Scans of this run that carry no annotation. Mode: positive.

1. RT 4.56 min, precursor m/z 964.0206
{"mz": [217.1191, 806.3996, 874.4467, 705.3501, 547.2800, 927.4489, 618.3160, 874.6982, 926.9427, 919.4735, 804.7457, 937.4707, 805.0823, 874.1987, 866.4272, 706.3517, 460.2521, 781.4016, 874.9498, 807.4020, 930.8153, 706.0142, 743.7071, 373.2206, 705.6796, 927.9520, 781.0712, 805.4200], "abundance": [100, 81, 70, 54, 49, 42, 40, 39, 38, 38, 28, 28, 28, 28, 26, 23, 21, 21, 21, 20, 19, 19, 17, 16, 16, 16, 15, 15]}

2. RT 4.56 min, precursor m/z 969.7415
{"mz": [880.1955, 879.9453, 880.4463, 880.6990, 879.6938, 883.6932, 883.9307, 880.9455, 207.1124, 884.1968, 217.1196, 705.3564, 918.9935, 937.4629, 924.4740, 883.4400, 882.8468, 868.4619], "abundance": [100, 68, 45, 17, 11, 8, 6, 6, 3, 3, 3, 3, 3, 3, 2, 2, 2, 2]}

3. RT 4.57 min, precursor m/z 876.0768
{"mz": [217.1190, 806.4106, 807.3965, 706.3539, 808.4072, 705.3572, 707.3533, 547.2837, 548.2863, 618.3183, 136.0762, 460.2485, 619.3271, 218.1216, 806.0829, 707.0159, 590.2932, 867.4449, 783.0711, 776.8925, 549.2916, 207.1131, 871.4456, 745.0497, 745.3801, 805.7502, 744.7108, 806.7487], "abundance": [100, 80, 68, 44, 44, 40, 38, 36, 35, 32, 29, 29, 27, 26, 22, 21, 21, 19, 19, 19, 19, 19, 18, 18, 17, 17, 17, 16]}

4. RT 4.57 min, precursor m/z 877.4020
{"mz": [547.2847, 711.3690, 874.1688, 304.1283, 705.3727, 743.3928, 705.6657, 807.4481, 136.0750, 812.0449, 807.4670, 714.2689, 709.9371, 859.4866, 133.0887, 460.2596, 806.3909, 804.7593, 705.3364, 490.2324, 217.1068, 219.2184, 875.6928, 775.3840, 612.9807, 236.1123, 227.1722, 473.2524], "abundance": [100, 68, 67, 62, 57, 47, 45, 40, 37, 32, 32, 30, 30, 25, 25, 24, 24, 24, 23, 19, 19, 17, 17, 16, 14, 13, 13, 12]}

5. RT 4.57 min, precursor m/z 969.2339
{"mz": [879.9394, 879.6912, 880.1931, 880.4468, 806.3811, 217.1174, 928.4897, 706.3628, 881.0384, 618.3264, 788.3974, 875.2204, 874.4456, 880.7671, 467.2034, 611.3207, 744.3631, 939.4752, 918.4742, 705.3487, 882.5952, 880.3486, 926.9066, 897.7989, 877.1521, 207.1127, 331.1734, 883.0463], "abundance": [100, 68, 51, 34, 11, 11, 11, 8, 7, 7, 7, 6, 6, 5, 5, 5, 4, 4, 4, 4, 4, 4, 3, 3, 3, 3, 3, 3]}

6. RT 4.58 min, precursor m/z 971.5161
{"mz": [879.9456, 880.2039, 806.4211, 217.1192, 879.6926, 884.4489, 927.9498, 804.7489, 884.6849, 884.9318, 874.4401, 460.2484, 884.1953, 880.4473, 875.4609, 706.3556, 705.3442, 880.7072, 918.4318, 874.6978, 874.2020, 807.4521, 971.5216, 618.3251, 928.9308, 926.9409, 710.3560, 891.9238], "abundance": [100, 85, 79, 65, 63, 63, 60, 58, 57, 56, 50, 49, 48, 48, 44, 43, 40, 40, 39, 39, 36, 35, 34, 34, 33, 33, 32, 32]}

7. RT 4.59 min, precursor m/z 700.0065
{"mz": [547.2836, 618.3193, 136.0771, 207.1133, 460.2510, 217.1196, 548.2905, 235.1084, 661.3295, 612.6368, 619.3224, 661.8328, 612.2998, 86.0983, 461.2622, 588.9568, 304.1292, 322.1387, 588.6195, 681.3748, 348.1932, 263.1397, 72.0831], "abundance": [100, 65, 60, 39, 30, 29, 28, 25, 21, 21, 20, 18, 15, 14, 13, 13, 12, 11, 11, 11, 11, 10, 10]}

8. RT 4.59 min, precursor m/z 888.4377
{"mz": [888.4284, 877.4218, 884.1864, 775.3740, 877.6832, 868.4133, 618.3171, 762.3559, 877.1674, 207.1107, 235.1080, 866.4185, 883.6857, 217.1189, 547.2794, 806.3732, 136.0775, 877.1949, 658.3140, 705.3671, 872.9308, 776.3947, 503.2445, 872.6645, 834.1662, 840.9086, 467.1983, 830.4020], "abundance": [100, 17, 10, 8, 7, 7, 7, 6, 6, 6, 6, 5, 5, 5, 4, 4, 4, 4, 4, 4, 4, 3, 3, 3, 3, 3, 3, 3]}

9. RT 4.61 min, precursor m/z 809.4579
{"mz": [809.4556, 678.3577, 734.9017, 791.3922, 601.3395, 687.3713, 743.9005, 735.4102, 678.8625, 605.3071, 245.1860, 799.5316, 800.4473, 476.2769, 687.8583, 714.4283, 744.4059, 86.0979, 571.8156, 280.1659, 729.9089, 799.4984, 615.3361, 199.1062, 730.4160, 327.1643, 181.0960, 806.8842], "abundance": [100, 8, 6, 6, 4, 3, 3, 3, 3, 3, 3, 3, 3, 3, 2, 2, 2, 2, 2, 2, 2, 2, 1, 1, 1, 1, 1, 1]}

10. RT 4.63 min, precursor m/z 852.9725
{"mz": [852.9715, 791.3953, 778.4189, 721.8766, 787.4203, 730.8782, 688.3752, 801.4625, 605.3134, 476.2728, 843.9639, 778.9188, 773.4268, 722.3778, 245.1876, 787.9254, 615.3403, 678.3605, 792.3963, 844.4682, 731.3839, 367.1990, 764.4219, 687.3657, 268.1300, 660.3015, 327.1667, 159.0919], "abundance": [100, 18, 16, 15, 11, 11, 10, 9, 9, 7, 7, 7, 6, 5, 5, 4, 4, 3, 3, 3, 3, 3, 3, 3, 3, 3, 2, 2]}

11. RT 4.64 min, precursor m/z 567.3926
{"mz": [567.3912, 133.0872, 89.0605, 191.1263, 147.1018, 177.1107, 351.2361, 59.0516, 558.8772, 507.2720, 205.1466, 103.0750, 504.2903, 162.1114, 235.1505, 337.2255, 323.2067, 504.2394, 221.1428, 425.2770, 87.0464, 559.3621, 129.0934, 497.3271, 469.3021, 131.0852, 447.1837, 443.2766], "abundance": [100, 95, 89, 52, 46, 35, 31, 29, 29, 22, 21, 17, 16, 15, 15, 15, 15, 15, 15, 14, 13, 13, 13, 11, 10, 9, 9, 9]}

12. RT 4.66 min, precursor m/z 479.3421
{"mz": [133.0893, 89.0633, 147.0991, 87.0465, 59.0514, 461.2996, 103.0737, 177.1115, 235.1190, 175.0982, 462.3002, 103.0404, 205.1356, 461.1995, 293.1860, 88.1149, 470.8175, 249.1741, 235.1548, 221.1526, 351.2381, 257.1523, 354.2431, 134.0956, 236.1641, 221.1326, 117.0574, 462.3286], "abundance": [100, 94, 77, 43, 41, 40, 39, 35, 33, 32, 30, 28, 26, 26, 26, 23, 20, 19, 19, 18, 17, 15, 14, 14, 14, 14, 13, 13]}

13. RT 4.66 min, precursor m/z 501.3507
{"mz": [465.2861, 89.0619, 133.0850, 59.0512, 288.1172, 492.8313, 215.1844, 126.0198, 147.1004, 103.0760, 340.2774, 293.2029, 201.1630, 501.3489, 208.0630, 131.0741, 340.2687, 383.2054, 381.2531, 216.1724, 175.1032, 331.1732, 117.0575, 101.0623, 191.1311, 465.8932, 230.1616, 395.2668], "abundance": [100, 16, 14, 13, 10, 9, 8, 8, 7, 7, 7, 7, 6, 5, 4, 4, 4, 4, 4, 4, 4, 4, 4, 3, 3, 3, 3, 3]}

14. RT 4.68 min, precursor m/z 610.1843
{"mz": [355.0693, 610.1814, 281.0522, 266.9998, 400.9886, 221.0848, 184.0731, 592.3276, 326.9624, 489.0646, 415.0404, 73.0483, 147.0683, 89.0639, 285.0080, 265.0241, 104.1097, 207.0313, 384.9459, 326.9818, 240.1025], "abundance": [100, 52, 27, 26, 21, 20, 16, 12, 8, 7, 7, 6, 4, 3, 3, 3, 3, 3, 2, 2, 2]}

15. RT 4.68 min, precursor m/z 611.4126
{"mz": [356.0740, 355.0702, 266.9997, 611.4142, 133.0886, 281.0510, 184.0723, 221.0862, 177.1105, 267.9994, 282.0508, 602.9014, 89.0618, 593.3190, 401.9887, 327.9725, 147.1030, 222.0840, 191.1273, 415.0478, 147.0613, 416.0426, 357.0642, 131.0731, 207.0289, 222.0985, 469.2893, 73.0498], "abundance": [100, 73, 36, 35, 33, 32, 29, 27, 26, 22, 21, 20, 18, 16, 16, 14, 14, 13, 13, 12, 11, 11, 10, 10, 9, 9, 8, 8]}

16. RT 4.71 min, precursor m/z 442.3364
{"mz": [425.3087, 59.0518, 442.3422, 161.1163, 103.0771, 219.1586, 277.1980, 117.0919, 175.1257, 159.1081, 115.0731, 101.0597, 99.0845, 73.0643, 299.0822, 247.1891, 143.1062, 133.0806, 131.0690, 131.1078, 117.0527, 87.0870, 277.2107, 265.1999, 117.1115, 89.0603, 89.0663, 145.1178], "abundance": [100, 91, 90, 88, 77, 70, 25, 17, 12, 12, 11, 10, 8, 8, 7, 6, 5, 5, 5, 5, 4, 4, 3, 3, 3, 3, 3, 2]}

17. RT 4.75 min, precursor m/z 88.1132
{"mz": [70.0670, 56.0523, 55.0563, 73.0552, 55.0597, 56.0588, 54.0375, 71.0726, 88.1154, 54.0434, 58.0288], "abundance": [100, 59, 46, 27, 18, 18, 18, 16, 16, 11, 4]}

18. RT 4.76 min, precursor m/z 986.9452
{"mz": [986.9338, 985.0511, 520.2573, 926.4071, 984.9376, 985.1512, 258.1453, 944.4283, 697.3184, 715.3259, 616.2530, 598.2454, 463.7150, 599.2298, 472.7255, 983.0442, 520.7555, 985.2748, 426.2270, 909.4149, 908.3991, 767.3823, 985.1939, 984.8166, 833.4000, 521.2626, 216.0998, 383.1498], "abundance": [100, 40, 37, 33, 32, 32, 31, 31, 29, 25, 24, 22, 21, 20, 18, 18, 18, 16, 14, 14, 13, 13, 12, 12, 12, 12, 12, 12]}

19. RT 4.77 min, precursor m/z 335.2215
{"mz": [335.2193, 155.0853, 317.2092, 143.0822, 91.0541, 105.0684, 185.0908, 129.0704, 141.0708, 117.0711, 147.0826, 291.1961, 203.1062, 131.0861, 119.0850, 299.1982, 183.1179, 161.0966, 273.1808, 128.0612, 133.0665, 159.1175, 79.0548, 159.0797, 157.1006, 181.0999, 281.1968, 145.1041], "abundance": [100, 74, 74, 65, 63, 62, 56, 50, 49, 49, 47, 46, 45, 45, 44, 43, 41, 40, 39, 37, 33, 33, 32, 32, 31, 31, 30, 29]}

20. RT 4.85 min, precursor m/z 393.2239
{"mz": [393.2242, 375.2127, 357.2051, 339.1894, 331.1930, 303.1974, 349.1962, 285.1876, 151.1100, 339.1998, 235.0964, 167.0869, 333.0775, 389.3947, 375.8575, 207.1003, 358.9327], "abundance": [100, 32, 13, 4, 3, 3, 2, 2, 2, 1, 1, 1, 1, 1, 1, 1, 1]}

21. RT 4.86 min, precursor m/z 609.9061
{"mz": [355.0692, 267.0016, 281.0527, 221.0862, 400.9750, 592.3306, 147.0653, 184.0736, 396.1766, 73.0497, 103.0711, 145.0865, 415.0463, 250.9600, 147.0996, 415.0299, 355.6809, 355.0366, 341.0168, 191.1312, 326.9713, 207.0269], "abundance": [100, 38, 36, 27, 20, 10, 10, 7, 6, 6, 4, 4, 4, 3, 3, 2, 2, 2, 2, 2, 2, 2]}

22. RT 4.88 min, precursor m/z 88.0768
{"mz": [88.0781, 70.0676, 73.0542, 56.0534, 55.0566, 71.0742, 60.0487, 54.0376, 58.0307, 53.0045], "abundance": [100, 86, 57, 56, 28, 17, 10, 4, 3, 3]}

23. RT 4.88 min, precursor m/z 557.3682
{"mz": [486.2555, 540.2889, 89.0599, 522.2740, 133.0864, 395.2753, 235.1485, 203.0835, 521.2284, 59.0512, 87.0476, 177.1111, 103.0754, 504.2383, 504.2545, 504.2868, 485.2325, 191.1257, 205.1441, 131.0677, 337.2530, 162.1043, 208.0598, 85.0656, 147.9958, 497.0991, 415.2715], "abundance": [100, 96, 64, 55, 52, 42, 37, 29, 24, 23, 22, 21, 19, 18, 18, 18, 18, 17, 15, 15, 15, 14, 12, 7, 6, 6, 5]}

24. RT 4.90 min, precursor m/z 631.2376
{"mz": [345.1445, 631.2392, 571.2230, 517.1827, 241.1016, 353.2274, 287.1082, 553.2067, 133.0898, 535.1978, 317.1543, 345.6607, 287.0946, 227.0808, 555.2430, 138.0575, 614.4050, 595.2211, 584.2794, 535.2255, 505.2298, 571.1906, 301.1184, 283.0977, 496.1609, 239.1353, 180.1068, 388.2110], "abundance": [100, 52, 17, 13, 9, 8, 6, 6, 6, 6, 5, 5, 5, 5, 5, 5, 4, 4, 4, 4, 4, 3, 3, 3, 3, 3, 2, 2]}

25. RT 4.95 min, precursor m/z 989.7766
{"mz": [187.1087, 989.7745, 301.1519, 985.7671, 985.5198, 988.2090, 986.0212, 714.3760, 326.1720, 935.0486, 976.4553, 284.1259, 267.0964, 986.2701, 845.4204, 400.2173, 878.5027, 935.5529, 950.5160, 627.3459, 950.8512, 528.2780, 770.4709, 944.8503, 956.5332, 499.2882, 827.0130, 655.3292], "abundance": [100, 83, 40, 23, 18, 17, 15, 14, 14, 11, 9, 9, 9, 8, 8, 8, 8, 8, 8, 7, 7, 7, 7, 7, 6, 6, 6, 6]}

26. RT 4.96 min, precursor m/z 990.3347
{"mz": [187.1089, 301.1524, 986.0225, 986.2709, 988.5490, 714.3876, 985.7707, 326.1720, 935.5517, 284.1249, 890.4767, 188.1113, 267.0997, 951.1849, 845.4234, 976.4620, 400.2210, 950.8510, 627.3441, 986.5264, 770.9744, 302.1533, 915.2412, 988.2155, 827.5087, 890.7266, 944.8510, 528.2781], "abundance": [100, 37, 26, 19, 16, 14, 12, 12, 9, 8, 8, 8, 7, 7, 7, 6, 6, 6, 6, 5, 5, 5, 5, 5, 5, 5, 5, 5]}

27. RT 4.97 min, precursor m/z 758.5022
{"mz": [335.2215, 317.2090, 299.1997, 388.2681, 353.2334, 370.2608, 291.1955, 281.1897, 203.1079, 309.2045, 219.1393, 161.0990, 273.1854, 201.1293, 669.4059, 263.2005], "abundance": [100, 34, 13, 13, 10, 8, 6, 5, 3, 3, 3, 3, 3, 3, 2, 2]}

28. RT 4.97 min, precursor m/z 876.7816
{"mz": [806.3928, 217.1185, 738.3746, 774.3869, 547.2861, 625.3004, 773.8828, 681.8342, 548.2898, 705.3698, 799.0729, 705.3206, 385.1854, 864.7778, 803.2180, 738.8754, 460.2608, 681.8201, 618.3249, 611.2928, 331.1650, 136.0750, 299.1676, 866.4150, 682.3494, 681.8035, 298.2193, 625.2767], "abundance": [100, 60, 59, 52, 51, 51, 32, 30, 29, 27, 26, 25, 24, 18, 18, 17, 13, 12, 12, 12, 11, 11, 11, 9, 8, 8, 8, 8]}

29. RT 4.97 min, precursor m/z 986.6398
{"mz": [616.3306, 983.3755, 908.4179, 133.0822, 258.1447, 983.4806, 983.2803, 981.4653, 938.4723, 825.4001, 520.2501, 363.1655, 139.0751, 806.9058, 167.0709, 616.2617], "abundance": [100, 16, 15, 15, 13, 11, 11, 11, 10, 10, 8, 6, 6, 5, 4, 4]}

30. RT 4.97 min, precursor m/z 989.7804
{"mz": [187.1083, 989.7743, 301.1508, 985.7647, 985.5173, 714.3823, 988.2045, 986.0173, 326.1708, 976.4517, 935.0447, 845.4067, 284.1245, 986.2723, 400.2187, 935.5428, 627.3427, 950.5123, 770.4649, 890.2236, 950.8473, 267.0971, 528.2728, 878.5020, 956.5181, 827.0108, 944.8430, 499.2867], "abundance": [100, 76, 40, 24, 19, 16, 15, 13, 12, 11, 11, 10, 9, 9, 9, 8, 8, 8, 7, 7, 7, 7, 7, 6, 6, 6, 6, 6]}

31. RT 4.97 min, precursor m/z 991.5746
{"mz": [187.1078, 301.1490, 326.1700, 987.0142, 188.1109, 987.2662, 989.8718, 302.1510, 989.5379, 267.0991, 989.1880, 986.5139, 891.4786, 935.5576, 715.4021, 987.5054, 891.7255, 952.1819, 315.1683, 656.3284, 284.1246, 953.5281, 891.2244, 528.2734, 628.3408, 982.5142, 283.1410, 347.1378], "abundance": [100, 31, 23, 21, 19, 16, 15, 15, 14, 12, 12, 10, 10, 9, 9, 9, 8, 8, 8, 8, 8, 8, 7, 7, 7, 7, 7, 7]}

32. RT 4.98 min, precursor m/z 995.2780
{"mz": [995.2650, 867.3839, 187.1063, 991.0156, 323.1293, 301.1532, 736.3638, 524.2296, 326.1800, 868.4012, 949.2363, 770.4639, 986.4451, 631.3915, 941.4905, 991.2484, 736.3311, 990.7595, 935.5161, 988.1959, 912.4474, 657.3819, 696.4191, 217.0817, 245.1325, 949.0035, 439.2527, 988.2229], "abundance": [100, 33, 30, 29, 27, 16, 13, 12, 10, 10, 10, 10, 9, 9, 9, 8, 8, 8, 8, 7, 7, 6, 6, 6, 6, 6, 6, 6]}

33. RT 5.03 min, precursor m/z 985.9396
{"mz": [985.9411, 926.4276, 983.7192, 983.8314, 698.3162, 258.1473, 983.9407, 944.4409, 427.2192, 599.2349, 426.2328, 598.2501, 520.2485, 880.9512, 639.3104, 463.7117, 616.2534, 937.9698, 520.7578, 807.4176, 383.1569, 981.8300, 984.1694, 983.6382, 681.3021, 686.3382, 983.4974, 981.7505], "abundance": [100, 54, 49, 43, 43, 43, 34, 29, 25, 25, 25, 23, 22, 22, 22, 22, 20, 19, 18, 18, 18, 17, 17, 16, 16, 16, 15, 15]}

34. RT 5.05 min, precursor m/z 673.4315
{"mz": [103.0375, 117.0529, 133.0850, 393.2220, 309.2157, 161.0811, 89.0621, 395.2345, 341.1662, 673.4231, 219.1286, 177.1080, 263.1534, 205.1375, 395.1807, 59.0520, 394.2332, 147.1052, 303.1656, 285.1316, 409.2508, 613.4263, 191.1276, 394.2259, 305.1954, 301.1376, 284.1201, 177.1209], "abundance": [100, 97, 94, 90, 82, 75, 73, 72, 65, 54, 54, 52, 50, 50, 46, 41, 39, 36, 34, 33, 31, 29, 29, 28, 27, 27, 26, 26]}

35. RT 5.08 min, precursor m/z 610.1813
{"mz": [355.0708, 610.1831, 267.0009, 221.0851, 281.0515, 400.9889, 147.0657, 577.1411, 265.0217, 489.0522, 184.0726, 73.0494, 326.9592, 89.0587, 133.0887, 415.0448, 341.0202, 415.0271, 399.0143, 207.0326, 355.1062, 357.7732, 384.9633], "abundance": [100, 60, 34, 26, 25, 17, 9, 6, 5, 5, 5, 5, 4, 4, 4, 3, 3, 2, 2, 2, 2, 2, 2]}

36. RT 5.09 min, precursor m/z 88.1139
{"mz": [70.0682, 56.0533, 73.0524, 55.0588, 60.0483, 57.9378, 53.0470, 56.9690, 55.0442, 54.0361], "abundance": [100, 63, 52, 51, 20, 20, 11, 8, 8, 4]}

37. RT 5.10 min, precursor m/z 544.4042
{"mz": [544.4045, 103.0762, 263.1849, 161.1160, 527.3668, 205.1450, 89.0615, 527.3950, 59.0515, 219.1593, 147.1017, 101.0605, 321.2229, 277.2094, 133.0871, 73.0653, 367.2738, 379.2646, 379.2941, 492.5172, 145.0872, 305.2285, 197.1359, 381.2552, 131.1070, 284.1532, 228.1914, 97.0655], "abundance": [100, 25, 18, 16, 15, 15, 11, 11, 10, 8, 7, 5, 5, 5, 5, 4, 4, 3, 3, 3, 2, 2, 2, 2, 1, 1, 1, 1]}

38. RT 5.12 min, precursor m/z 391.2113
{"mz": [149.0226, 391.2070, 331.2254, 355.2681, 97.0658, 109.0654, 295.2066, 159.1222, 169.0469, 173.1312, 313.2124, 279.1577, 133.0886, 355.1782, 331.2583, 145.1040, 133.1028, 167.0354, 317.1238, 277.2365, 121.0268, 213.1251, 213.0585, 373.1924, 105.0727, 185.1269, 183.1208, 237.1633], "abundance": [100, 95, 73, 18, 15, 13, 9, 8, 8, 7, 7, 6, 6, 5, 5, 5, 5, 4, 4, 4, 3, 3, 3, 3, 3, 3, 3, 3]}

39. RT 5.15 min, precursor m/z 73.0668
{"mz": [55.0582, 57.0361, 58.0438, 57.1607, 55.2915, 73.0659, 53.0378, 55.2589], "abundance": [100, 55, 54, 10, 10, 7, 5, 3]}

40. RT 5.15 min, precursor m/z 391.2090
{"mz": [149.0233, 331.2271, 391.2087, 355.2628, 355.1640, 373.1952, 331.0807, 313.2153, 169.0487, 145.1027, 109.0639, 167.0348, 131.0823, 61.0423, 151.1113, 159.1191, 337.2603, 201.1735, 121.0293, 147.1140, 97.0696, 195.1311, 135.1184, 135.0818, 205.1222, 57.0734, 197.1301, 277.2110], "abundance": [100, 56, 49, 24, 12, 11, 10, 10, 10, 9, 8, 8, 7, 6, 6, 5, 5, 5, 5, 5, 5, 5, 4, 4, 4, 4, 4, 4]}

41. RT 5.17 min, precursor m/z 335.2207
{"mz": [299.2031, 317.2100, 129.0694, 179.0692, 275.1261, 157.1037, 155.0858, 117.0718, 131.0853, 143.0849, 133.1014, 281.1948, 145.1043, 253.1956, 201.1248, 91.0549, 128.0637, 105.0709, 159.1181, 183.1160, 169.1012, 271.2049, 215.1456, 291.1910, 263.1954, 221.1250, 121.0658, 141.0683], "abundance": [100, 61, 57, 55, 52, 45, 43, 42, 40, 38, 32, 31, 31, 31, 30, 29, 28, 28, 27, 27, 27, 26, 24, 23, 23, 23, 22, 22]}

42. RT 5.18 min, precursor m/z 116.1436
{"mz": [74.0982, 116.1460, 58.0673, 72.0833, 57.0730, 61.0326], "abundance": [100, 80, 34, 9, 4, 2]}

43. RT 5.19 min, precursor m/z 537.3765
{"mz": [281.0505, 282.0522, 416.0402, 327.9626, 504.1057, 147.0640, 326.9776, 133.0873, 520.1411, 342.0168, 266.0205, 265.0177, 221.0814, 89.0614, 147.1013, 191.1249, 537.3770, 415.0299, 148.0653, 283.0486, 250.1773, 326.9566, 310.2418, 400.0128, 341.0131, 208.0304, 249.9851, 207.0338], "abundance": [100, 100, 37, 30, 26, 21, 20, 20, 19, 17, 15, 14, 11, 11, 10, 10, 8, 8, 7, 7, 6, 6, 6, 6, 6, 6, 6, 5]}

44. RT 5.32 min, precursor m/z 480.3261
{"mz": [426.2935, 426.3185, 177.1152, 462.2678, 444.3262, 213.1645, 337.2575, 281.0444, 277.2238, 159.1256, 381.2527, 337.2368, 209.1347, 408.2762, 172.0905, 337.2798, 133.0844, 295.2427, 293.2318, 241.1882, 152.0682, 126.0203, 409.2743, 408.3119, 227.1718, 89.0649, 91.0502], "abundance": [100, 67, 64, 56, 55, 51, 49, 44, 43, 38, 34, 24, 19, 18, 17, 16, 15, 15, 15, 13, 11, 10, 9, 9, 7, 6, 4]}

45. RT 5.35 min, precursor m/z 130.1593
{"mz": [77.0381, 130.1584, 88.1146, 103.0601, 91.0609, 58.0768, 103.0508, 51.0256, 50.0196, 74.1029, 72.9427], "abundance": [100, 85, 83, 46, 26, 14, 14, 13, 10, 8, 8]}

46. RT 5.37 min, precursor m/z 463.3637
{"mz": [88.1137, 463.3630, 376.2575, 430.0895], "abundance": [100, 51, 15, 2]}

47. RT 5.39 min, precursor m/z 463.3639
{"mz": [88.1138, 463.3661, 376.2578], "abundance": [100, 45, 23]}

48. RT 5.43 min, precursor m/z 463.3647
{"mz": [88.1134, 463.3646, 376.2603], "abundance": [100, 54, 15]}

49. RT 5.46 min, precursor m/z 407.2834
{"mz": [376.2618, 353.2405, 283.2086, 147.1153, 241.0672, 376.2791, 353.2720, 335.1996, 335.2333, 301.2157, 295.1355, 173.1326, 223.1479, 389.2719, 209.1476, 371.2505, 185.1359, 157.0997, 353.2527, 55.0577, 343.2614, 145.1079, 81.0729, 135.0777, 129.0658, 109.0708, 175.1475, 143.0916], "abundance": [100, 59, 28, 25, 25, 18, 17, 17, 17, 16, 16, 15, 13, 13, 13, 13, 9, 8, 8, 8, 8, 8, 8, 8, 8, 7, 6, 5]}

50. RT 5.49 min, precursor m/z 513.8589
{"mz": [89.0603, 59.0518, 147.1029, 103.0779, 191.1330, 133.0824, 131.1145, 276.1183, 205.1392, 103.0368, 236.1531, 223.1682, 73.0670, 177.1150, 148.0748, 409.2827, 219.1626, 117.0949, 87.0440], "abundance": [100, 66, 62, 41, 41, 39, 34, 28, 24, 21, 20, 19, 18, 17, 10, 9, 6, 5, 4]}

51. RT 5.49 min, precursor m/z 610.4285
{"mz": [355.0714, 267.0029, 281.0502, 221.0823, 610.4210, 133.0872, 400.9830, 89.0609, 147.0658, 415.0337, 356.0736, 177.1154, 147.1012, 355.3616, 235.1605, 59.0519, 601.9142, 577.1165, 73.0498, 191.1281, 207.0348, 339.0401, 326.9625, 355.6629, 538.2433, 103.0770, 279.1779, 267.8933], "abundance": [100, 33, 27, 24, 22, 17, 13, 12, 10, 9, 8, 6, 5, 5, 5, 5, 4, 4, 4, 4, 4, 3, 3, 3, 3, 3, 3, 3]}

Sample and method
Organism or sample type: Homo sapiens
Instrument: Q-Tof Premier
Study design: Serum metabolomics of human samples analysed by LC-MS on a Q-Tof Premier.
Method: Q-Tof Premier
Material: serum
Dataset: serum metabolomics
Repository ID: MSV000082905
